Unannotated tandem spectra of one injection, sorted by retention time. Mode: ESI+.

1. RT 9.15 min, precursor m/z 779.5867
775.6194	100
776.6207	84
380.3137	74
381.3210	70
777.6285	57
777.5689	52
439.3808	26
779.5908	22
265.2495	21
116.0714	21
184.0739	19
720.5150	16
382.3214	15
402.2955	15
313.2713	13
440.3930	12
649.5073	10
775.4843	9
157.1259	8
385.3371	8
431.3739	8
383.3184	7
594.4772	7
718.5071	7
513.4206	6
188.1420	6
381.3766	6
689.5270	6

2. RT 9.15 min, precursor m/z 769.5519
380.3156	100
607.4667	91
727.5610	82
647.4989	69
511.4077	58
184.0743	53
687.5294	49
439.3889	47
753.5056	35
313.2696	34
455.3797	32
381.3158	32
177.1091	29
635.5048	28
539.2990	27
116.0683	26
166.0953	26
188.1014	25
259.1671	25
133.0891	25
566.4705	25
525.4219	25
605.4887	24
766.5639	22
265.2559	21
144.0787	21
761.5470	20
239.2309	20

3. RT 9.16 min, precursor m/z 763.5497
763.5509	100
293.2137	85
149.0551	67
744.5314	65
759.6146	63
328.2509	58
760.6248	55
380.3130	53
381.3209	39
310.2381	38
294.2124	36
346.2565	36
292.2261	35
275.2030	30
761.6188	26
184.0745	22
264.2291	19
233.1905	19
329.2505	18
103.0490	16
240.0602	16
274.2191	15
526.3356	15
236.1458	15
259.1634	14
265.2154	14
439.3893	14
396.2415	13

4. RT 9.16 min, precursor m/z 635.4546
552.2729	100
535.2739	52
579.2602	47
621.2748	42
595.2905	36
593.2803	34
333.2406	33
632.4807	31
466.2327	30
551.2641	27
507.2729	25
421.2428	23
465.2296	20
504.2432	19
133.0858	19
553.3841	18
503.2402	16
109.1034	16
451.2036	16
492.2179	16
536.2785	16
631.4772	13
633.4829	13
618.4461	12
500.2125	12
508.2817	12
527.3635	11
161.1153	11

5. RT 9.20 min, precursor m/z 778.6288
775.6167	100
776.6187	57
774.6074	30
380.3146	18
778.6310	16
381.3184	8
440.3910	6
184.0735	6
775.5032	6
382.3176	5
439.3871	5
549.4839	5
608.4651	4
721.5142	4
649.5115	4
175.1299	4
141.0528	3
265.2559	3
774.4977	3
648.4973	3
398.3371	3
116.0691	3

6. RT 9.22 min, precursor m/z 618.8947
617.2370	100
540.0136	18
618.8922	15
615.9122	13
616.5104	11
616.4135	9
574.2498	9
498.2010	9
615.9923	9
617.3360	8
349.3226	8
557.2164	7
330.2795	6
559.2315	6
615.4443	6
545.2546	6
165.0806	6
539.3876	6

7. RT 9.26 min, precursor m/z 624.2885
622.0272	100
545.2553	92
624.2906	80
605.2756	45
540.0041	33
546.2539	27
573.2484	26
485.2291	23
503.2379	20
476.2120	19
622.5046	18
499.1976	17
421.2387	17
475.9868	15
455.9840	15
548.2602	15
274.9302	14
387.3370	14
500.2382	14
609.4878	14
472.2351	14
591.2620	13
289.9339	13
564.2704	13
536.2737	13
407.2242	12
444.2199	12
329.9637	12

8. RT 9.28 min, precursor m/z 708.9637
708.9646	100
705.9817	81
706.4858	63
706.9870	42
144.0779	22
177.1122	14
697.9720	13
697.4679	13
166.0881	11
210.1155	9
221.1368	8
133.0871	8
597.3330	7
173.1362	7
178.1133	7
378.2194	7
479.2549	6
706.5776	5
707.4312	5
545.3680	5
277.2013	5
705.5518	5
179.1155	5
236.1408	5
688.4789	5
175.1300	5
328.3050	5
474.4006	4

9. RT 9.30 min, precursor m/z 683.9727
683.9715	100
177.1100	33
133.0848	32
681.4916	29
144.0778	25
681.9928	18
221.1374	15
675.4581	13
421.2369	13
178.1165	8
117.0912	8
283.1721	7
155.1006	7
166.0908	7
188.1033	7
676.4623	7
161.1161	7
233.1721	7
616.5055	6
673.9821	6
681.4293	5
287.1768	5
274.1761	5
513.3752	5
642.4184	5
672.9910	5
657.3689	5
333.1858	5

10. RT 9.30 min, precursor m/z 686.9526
686.9533	100
684.4700	86
683.9669	79
684.9722	26
133.0866	26
675.9526	13
177.1122	10
685.4231	10
144.0754	9
684.5674	9
665.4602	8
166.0887	8
675.4556	8
377.2116	7
336.2491	7
463.3777	6
188.1009	6
349.2581	6
427.2966	6
353.2215	6
549.3181	6
375.2001	6
684.3560	6
685.3527	6
613.3306	6
213.1475	6
505.3328	5
515.3560	5

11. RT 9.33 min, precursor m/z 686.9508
684.4718	100
686.9504	95
683.9709	76
684.9740	38
684.5620	20
144.0772	18
177.1127	18
675.9599	17
166.0881	16
675.4596	11
685.4175	8
150.0961	8
133.0854	8
377.2146	7
358.2630	7
657.3639	7
341.3403	7
175.1353	6
101.0768	6
380.7830	6
200.1674	6
277.2026	6
421.2604	6
146.0902	6
683.4775	6
378.2193	5
188.1016	5
221.1351	5

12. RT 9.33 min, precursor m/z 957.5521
957.5566	100
309.2426	23
655.3292	18
656.3290	12
611.4634	11
310.2448	10
115.0745	8
359.2559	8
705.3444	8
173.1300	7
953.5994	7
955.5098	7
707.3458	7
955.6630	6
267.2119	6

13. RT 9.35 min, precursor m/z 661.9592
661.9583	100
659.9796	39
659.4822	25
133.0873	24
177.1115	22
144.0757	14
653.9510	14
653.4470	10
650.9632	10
166.0883	10
658.4966	10
117.0926	9
333.1793	8
221.1356	7
178.1195	7
385.3630	6
102.0676	6
146.0891	6
341.3515	6
377.2174	6
124.0825	5
386.3724	5
188.1055	5
175.0942	5
161.1117	5
289.1639	5
658.5679	5
131.0729	5

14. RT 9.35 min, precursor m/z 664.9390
664.9389	100
661.9587	82
662.4601	58
662.9609	48
144.0759	14
654.4494	12
177.1124	11
653.4427	11
166.0891	9
657.3618	8
221.1342	7
289.1585	7
377.2144	6
133.0855	6
254.1443	6
471.3192	6
527.8054	6
364.2219	6
333.1824	5
421.2426	5
387.3724	5
662.2634	5
649.4749	5
662.1302	4
527.3020	4
184.0738	4
175.1318	4
662.5593	4

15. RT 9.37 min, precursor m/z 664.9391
664.9395	100
661.9594	74
662.4619	57
662.9628	25
133.0860	15
654.4442	13
177.1110	11
653.9489	11
144.0777	10
421.2363	7
653.4458	6
377.2123	6
336.2592	5
166.0895	5
188.1074	5
513.3693	5
657.3682	5
210.1168	5
254.1436	5
661.4998	4
441.3927	4
414.2928	4
496.2676	4
333.1969	4
349.3412	4
506.3249	4
511.3851	4
654.9474	4

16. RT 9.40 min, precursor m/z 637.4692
637.4684	100
133.0851	89
177.1109	67
631.4349	55
629.4570	52
628.9520	40
631.9313	37
144.0779	32
188.1001	31
377.2082	29
221.1402	22
629.9518	21
341.3414	18
166.0890	17
503.3282	14
621.2718	14
469.3445	14
117.0906	14
265.1642	12
208.1353	12
513.4243	12
178.1166	12
496.2796	11
295.6914	11
421.2435	11
124.0804	11
632.4420	11
210.1178	11

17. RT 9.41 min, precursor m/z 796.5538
184.0733	100
793.5894	12
185.0776	12
313.2732	10
778.5334	9
794.5872	9
779.5406	8
117.0901	7
237.1615	7
104.1078	7
380.3165	6
792.5660	5
219.1600	5
124.9977	5
776.6436	5
455.4164	4
116.0685	4
157.1275	4

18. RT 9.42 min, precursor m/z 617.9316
617.9313	100
133.0866	41
615.9543	39
606.9473	32
177.1123	30
609.4195	29
144.0748	27
221.1376	23
609.9209	22
615.4668	21
243.1488	20
341.3409	20
480.8015	17
607.4377	17
385.3594	15
540.0094	14
199.1218	13
598.4573	13
210.1120	12
421.2382	12
265.1667	12
276.1566	12
353.2163	12
254.1422	12
283.1783	11
184.0741	11
188.1018	11
298.1641	11

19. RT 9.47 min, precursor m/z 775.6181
773.6028	100
775.6168	99
380.3150	87
439.3883	52
184.0734	38
567.4359	25
687.5285	25
381.3194	25
455.3838	18
440.3936	16
605.4828	15
647.4968	13
607.4669	13
382.3215	12
568.4335	11
116.0706	10
265.2514	9
772.6133	9
602.5441	9
549.4835	8
688.5342	8
175.1302	8
565.4471	8
380.3624	7
773.7109	7
511.4088	7
512.4109	7
648.5011	6

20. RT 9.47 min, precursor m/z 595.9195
595.9188	100
133.0848	80
177.1112	46
587.9058	44
587.4081	39
397.2901	37
593.4419	35
166.0900	33
199.1235	33
155.0990	31
585.4295	31
593.9431	30
592.4905	29
511.3801	29
221.1391	27
254.1409	26
109.1023	25
232.1261	25
585.9391	25
188.0995	23
584.9469	23
243.1490	23
461.2640	22
297.3157	21
337.2692	20
586.4401	19
334.1928	19
377.2175	19

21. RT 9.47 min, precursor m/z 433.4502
433.4503	100
363.3734	13
431.3659	10
166.0839	9
431.2799	6
293.3002	5
120.0802	4

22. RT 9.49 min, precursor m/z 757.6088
757.6078	100
380.3150	90
381.3183	24
116.0697	17
755.5909	16
439.3880	15
265.2506	7
741.6136	6
440.3933	5
334.3102	5
336.3221	4
313.2744	4
382.3210	3
739.5997	3
740.5930	3

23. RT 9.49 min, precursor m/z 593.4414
593.4408	100
587.4042	100
584.9263	82
133.0851	70
587.9066	59
177.1122	49
590.4704	47
585.4335	32
591.4753	30
461.2625	30
144.0771	23
585.9312	20
588.4049	19
298.1650	18
358.2775	17
265.1614	17
221.1350	17
276.1565	17
458.7879	17
461.7634	15
333.1884	15
188.0997	14
232.1332	14
380.2834	14
341.3442	14
385.3665	13
450.2677	12
243.1517	12

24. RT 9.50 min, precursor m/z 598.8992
598.8994	100
595.9192	47
596.4209	40
596.9224	23
587.9050	22
587.4032	20
166.0888	9
177.1110	9
588.4077	8
461.2674	7
511.3730	7
144.0760	6
133.0862	6
188.1003	5
512.3781	5
254.1415	4
232.1273	4
568.4420	3
221.1371	3
569.3097	3
596.5755	3
377.2125	3
314.2476	3
569.4513	3
276.1569	3
543.3754	2
461.7718	2
381.2775	2

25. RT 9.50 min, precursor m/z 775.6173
775.6133	100
380.3158	81
773.6013	78
439.3885	50
184.0726	32
567.4356	20
440.3893	18
687.5245	18
602.5278	17
116.0692	17
647.5026	16
455.3831	15
605.4860	14
265.2506	12
381.3202	12
648.4978	10
568.4423	9
511.4105	9
282.2784	7
456.3878	7
607.4611	7
649.4993	7
334.3062	6
772.6064	6
335.3156	6
382.3239	6
757.5936	6
299.2292	6

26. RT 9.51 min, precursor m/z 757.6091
380.3164	100
757.6078	71
381.3180	31
439.3900	20
755.5912	14
116.0712	13
741.6122	6
336.3250	5
440.3931	5
382.3178	5
265.2512	4
739.6027	4
313.2698	3

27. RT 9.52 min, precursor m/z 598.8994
598.8980	100
596.4212	36
595.9213	28
596.9236	24
587.9067	14
587.4078	14
144.0754	12
133.0861	10
511.3732	9
221.1377	8
177.1124	7
461.2669	7
588.4081	6
421.2397	5
377.2105	5
254.1425	5
166.0906	4
188.1013	4
336.7568	4
210.1207	4
461.7630	4
298.1659	4
257.1476	4
358.2700	3
513.3903	3
512.3821	3
117.0891	3
358.7722	3

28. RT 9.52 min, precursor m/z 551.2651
551.2649	100
492.2524	12
493.2506	7
475.4130	6
420.3530	6
519.2404	5
419.3558	5
549.3625	4
149.0585	4
434.2537	4
167.0684	4
536.2394	4
107.0482	3
477.2255	3
548.4827	3
463.2017	3
238.0777	3
492.3019	3
200.1641	3
219.1770	3
537.2349	3
549.2603	3
464.2120	3
195.1161	2
478.2342	2
476.4160	2
188.0508	2

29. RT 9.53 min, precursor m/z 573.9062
573.9046	100
565.3929	73
133.0857	39
177.1103	36
565.8922	35
563.4151	25
571.4370	20
254.1372	20
566.3928	19
562.9167	19
221.1386	18
566.8935	16
571.9321	15
144.0785	14
377.2175	13
439.2574	13
210.1162	13
178.1140	12
188.1036	11
232.1296	10
471.3283	10
421.2439	10
342.1894	9
298.1666	9
117.0881	9
569.3189	9
341.3412	8
380.2852	8

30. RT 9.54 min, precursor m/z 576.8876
576.8867	100
573.9077	32
574.4088	27
574.9100	22
565.8954	18
565.3919	17
566.4025	10
133.0853	9
210.1172	8
439.2538	7
232.1296	7
177.1116	6
144.0772	5
254.1445	5
566.9059	4
298.1637	4
377.2182	4
439.7525	4
336.2569	3
221.1402	3
380.7846	3
188.1044	3
569.3126	3
333.1886	3
378.2162	3
166.0903	3
358.2648	3
421.2404	3

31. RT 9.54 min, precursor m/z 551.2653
551.2639	100
419.3516	18
133.0865	17
420.3556	14
107.0497	13
149.0611	13
492.2536	13
167.0700	12
199.1259	11
475.4154	11
155.0983	10
177.1141	8
478.4893	8
205.1230	8
493.2633	6
522.2319	6
219.1695	6
108.0849	6
164.1049	6
476.4201	5
265.1623	5
476.2176	5

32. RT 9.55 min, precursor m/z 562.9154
439.2526	100
561.3900	76
166.0885	71
133.0850	67
254.1407	66
177.1122	62
210.1167	62
221.1375	59
560.4031	54
232.1248	40
353.2136	38
243.1491	38
121.0990	35
377.2159	35
142.9405	31
175.0988	31
560.4877	30
421.2430	26
547.3344	26
199.1382	23
144.0744	23
385.3573	22
284.0743	22
334.2709	21
336.2508	21
358.2715	21
437.2677	21

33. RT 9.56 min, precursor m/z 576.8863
576.8866	100
574.4066	35
573.9061	26
565.8943	19
574.9116	19
565.3940	15
133.0852	10
439.2519	8
177.1114	8
144.0769	7
566.3930	6
210.1148	6
377.2162	5
421.2413	5
276.1549	5
232.1279	4
380.2800	4
333.1889	4
221.1352	4
570.3105	4
566.8960	3
569.3095	3
254.1421	3
439.7573	3
265.1623	3
188.1028	3
573.4940	3
337.2597	2

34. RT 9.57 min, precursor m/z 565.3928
289.1605	100
276.1533	83
358.2676	66
254.1454	59
210.1169	58
222.1403	58
177.1107	57
562.4158	55
144.0751	52
133.0876	52
243.1475	52
563.4238	48
313.2722	45
197.2244	41
341.3387	41
265.1580	39
232.1320	39
525.2982	37
333.1806	37
463.2431	35
439.2635	34
562.9149	33
298.1692	31
264.1946	29
252.1665	27
563.3931	26
436.7756	26

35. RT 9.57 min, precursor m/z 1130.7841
1130.7804	100
1125.8254	15
1128.8071	13
133.0863	10
1127.8312	9
147.1218	8
178.1153	7
309.1996	7

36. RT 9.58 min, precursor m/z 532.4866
532.4865	100
530.4767	24
149.0629	22
419.3524	18
255.1706	17
177.1119	13
107.0500	11
462.4115	10
105.0689	10
163.1083	10
167.0718	10
133.0893	10
463.4060	8
529.5074	8
529.4535	7
390.4015	6
199.1277	6
124.0807	6
205.1199	6

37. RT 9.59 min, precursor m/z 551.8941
551.8936	100
543.3783	76
133.0855	48
543.8831	42
417.2389	38
177.1115	33
540.9005	26
549.4168	19
221.1387	17
541.4037	17
144.0759	16
544.3830	16
188.1015	16
254.1446	15
417.7422	12
232.1287	12
341.3387	11
276.1533	11
166.0889	10
549.9114	9
333.1869	9
336.2563	9
210.1162	9
253.2885	9
298.1658	9
380.2823	8
541.9077	7
544.8796	7

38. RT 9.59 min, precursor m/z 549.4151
543.3810	100
540.9023	67
543.8824	56
177.1121	45
541.4048	38
133.0862	38
549.4146	36
417.2404	33
541.9031	30
210.1151	30
419.3495	19
417.7468	18
221.1389	18
166.0902	18
232.1290	18
314.2453	17
144.0754	16
254.1453	16
544.3820	13
276.1552	13
406.2425	13
298.1674	13
336.2559	12
167.0684	11
525.2911	10
380.2878	10
414.7614	10
188.1028	10

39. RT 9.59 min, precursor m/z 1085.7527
1085.7529	100
1081.8062	12
1080.7993	12
133.0857	9
177.1157	5
1082.8079	5
1083.8063	4
115.0738	3
554.4684	2
117.0904	2
310.2034	2
1082.6426	2

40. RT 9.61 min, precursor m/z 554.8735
554.8723	100
552.3965	27
551.8951	22
543.8799	16
543.3796	14
133.0867	10
177.1122	9
552.8948	9
188.1040	8
544.3795	7
417.2404	6
144.0754	6
254.1402	5
358.2657	5
221.1389	5
210.1140	4
166.0893	4
276.1544	3
380.2772	3
377.2130	3
232.1270	3
552.2706	3
417.7397	3
298.1665	3
421.2417	3
479.2415	2
544.8854	2
375.1940	2

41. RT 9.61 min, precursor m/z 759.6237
380.3163	100
759.6221	88
757.6076	81
381.3187	32
439.3903	23
116.0694	10
756.5969	9
440.3929	9
741.6184	8
742.6127	7
265.2521	7
755.5906	6
201.1627	5
184.0749	5
336.3243	5
334.3117	5
739.5942	4
247.2422	4
402.2990	3
398.3226	3
264.2697	3
335.3196	3
282.2753	3

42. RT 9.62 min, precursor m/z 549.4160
543.3806	100
133.0856	77
177.1118	67
540.9030	65
543.8820	55
417.2411	47
549.4172	41
541.9003	28
254.1429	26
541.4031	25
232.1295	21
210.1140	20
144.0783	19
221.1397	19
417.7383	18
166.0901	18
414.7571	17
117.0896	17
377.2138	17
421.2383	16
149.0590	16
475.4130	16
102.0677	16
341.3406	15
385.3682	15
544.3854	15
276.1558	14
380.2770	13

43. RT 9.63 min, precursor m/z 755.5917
380.3151	100
439.3869	22
381.3189	16
116.0714	15
755.5919	14
741.6105	6
509.4911	6
265.2540	5
753.5823	5
739.5898	4
496.3696	4
336.3247	3
247.2398	3
313.2733	3
282.2774	3
362.3055	3
239.2415	3
115.0738	3
334.3116	3

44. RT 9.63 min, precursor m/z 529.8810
521.3674	100
529.8822	77
521.8680	53
133.0862	52
177.1111	40
395.2262	40
395.7298	27
232.1274	24
518.8881	23
144.0781	22
519.3916	19
527.4006	19
522.3693	18
525.2853	17
384.2323	17
210.1145	16
107.0482	16
221.1384	16
276.1537	15
254.1427	14
341.3383	14
333.1870	12
392.7489	11
149.0597	11
255.1693	10
396.2263	10
419.3488	10
166.0902	10

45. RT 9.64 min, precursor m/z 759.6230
380.3160	100
757.6092	88
759.6232	84
381.3203	28
439.3885	24
116.0703	18
741.6145	7
440.3919	7
756.5928	7
265.2525	7
184.0752	6
402.3038	4
755.5939	4
336.3277	4
175.1439	4
247.2381	4
743.6208	4
282.2832	4
382.3216	4
742.6095	3
746.5420	3

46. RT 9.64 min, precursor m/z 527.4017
521.3679	100
395.2261	61
133.0853	58
518.8884	57
521.8681	47
519.3890	43
177.1113	34
527.3979	31
210.1164	29
525.2858	29
276.1544	29
392.7517	27
254.1420	26
232.1295	21
221.1402	21
144.0761	20
384.2362	20
341.3419	19
314.2410	17
199.1240	17
188.1046	16
333.1854	15
380.2787	15
166.0903	15
253.2860	14
298.1681	13
358.2717	13
243.1544	13

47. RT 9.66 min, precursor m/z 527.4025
521.3661	100
395.2244	58
521.8676	46
518.8907	46
133.0861	38
519.3907	30
166.0885	27
522.3662	26
177.1116	25
392.7488	22
395.7291	22
188.1026	21
221.1383	21
481.2655	21
358.2672	20
232.1279	20
144.0771	19
276.1542	18
527.3986	18
384.2337	18
254.1429	17
421.2372	14
210.1185	13
243.1516	13
102.0689	11
519.8916	10
341.3409	10
525.2846	9

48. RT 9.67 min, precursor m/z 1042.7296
1042.7289	100
1038.7733	15
1037.7721	15
1039.7812	8
133.0853	7
177.1107	5
184.0746	5
1040.7716	3
135.0846	3
117.0882	3
391.2142	3
1040.0104	3

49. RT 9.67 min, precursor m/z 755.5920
380.3155	100
755.5942	24
439.3901	21
381.3190	21
116.0694	16
752.4739	11
752.6016	11
741.6122	9
753.6040	8
265.2528	7
313.2726	6
496.3626	6
753.4798	5
739.5949	5
282.2789	4
539.2908	4
144.1028	4
184.0717	4
440.3915	4
107.0845	4
314.2751	3
111.1174	3
336.3301	3
334.3094	3
244.1737	3
247.2426	3

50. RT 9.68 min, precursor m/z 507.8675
499.3522	100
177.1127	71
505.4517	60
188.1019	57
373.2114	50
373.7157	49
499.8533	47
507.8649	46
210.1166	40
133.0855	38
500.3576	37
254.1432	36
496.8770	35
362.2236	32
232.1286	27
504.4452	26
237.1112	25
276.1526	25
221.1381	22
482.2714	20
505.3935	18
289.1579	17
505.3486	17
144.0795	16
497.8787	16
506.3446	16
166.0904	16
169.1952	15

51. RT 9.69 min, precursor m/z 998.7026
998.7045	100
994.7510	18
993.7518	12
995.7553	7
131.0742	5
215.1595	5
133.0869	4
996.7480	4
177.1077	3
409.0232	3
996.6850	3
232.1722	3
977.6996	3
321.2299	3

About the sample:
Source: Cyanobacteria
MS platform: maXis
Study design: A library of fractions from cyanobacterial collections was profiled by LC-MS/MS for natural product discovery on plates 32, 33 and 34. Runs are fractions of different collections plus solvent blanks; no experimental groups are compared.
Title: Cyanobacteria Plate 32 33 34
